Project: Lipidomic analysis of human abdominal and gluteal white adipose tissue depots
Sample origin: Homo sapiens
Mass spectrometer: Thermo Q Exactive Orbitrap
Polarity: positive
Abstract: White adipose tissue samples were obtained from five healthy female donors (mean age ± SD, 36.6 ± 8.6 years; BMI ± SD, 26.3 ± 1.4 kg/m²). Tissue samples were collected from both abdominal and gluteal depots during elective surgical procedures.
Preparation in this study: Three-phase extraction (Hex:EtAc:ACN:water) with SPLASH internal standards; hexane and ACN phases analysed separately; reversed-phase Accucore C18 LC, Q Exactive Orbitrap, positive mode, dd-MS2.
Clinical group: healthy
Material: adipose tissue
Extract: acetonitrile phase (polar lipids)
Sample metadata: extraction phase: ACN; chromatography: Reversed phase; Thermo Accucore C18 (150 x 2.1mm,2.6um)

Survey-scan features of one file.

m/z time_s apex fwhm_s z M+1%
570.8264 64 1.5e5 24 - -
527.3674 64 1.4e5 22 - -
312.2535 64 1.4e5 16 - -
302.2329 64 1.3e5 19 - -
279.1958 64 1.3e5 22 - -
418.8808 64 1.1e5 137 - -
313.2007 64 9.1e4 22 - -
386.2907 64 8.8e4 24 - -
486.8685 64 7.7e4 134 - -
346.2594 64 6.7e4 24 - -
461.3270 67 5.7e5 11 2 36
256.8509 67 5.4e5 30 - -
318.3005 67 5.2e5 8 - -
343.2959 67 5.0e5 22 - -
318.2814 67 4.6e5 8 - -
288.2902 67 4.6e5 24 - -
439.3146 67 4.5e5 14 2 42
816.5691 67 4.4e5 14 1 45
417.3013 67 4.1e5 14 2 32
330.2644 67 3.7e5 11 - -
311.1853 67 3.4e5 11 - -
266.1750 67 3.2e5 19 - -
285.2062 67 2.8e5 13 - -
281.2115 67 2.6e5 22 - -
375.7676 67 2.5e5 30 - -
414.2853 67 2.5e5 13 - -
309.2060 67 2.5e5 16 - -
313.2376 67 2.4e5 16 - -
356.2797 67 2.4e5 14 - -
520.8173 67 2.3e5 22 2 55
341.1959 67 2.3e5 16 - -
395.3648 67 2.1e5 13 - -
400.3067 67 1.9e5 13 - -
293.2112 67 1.8e5 48 - -
448.2615 67 1.8e5 13 - -
323.2217 67 1.7e5 19 - -
271.1901 67 1.6e5 19 - -
860.5949 67 1.6e5 19 - -
269.1751 67 1.5e5 24 - -
335.2203 67 1.3e5 30 - -
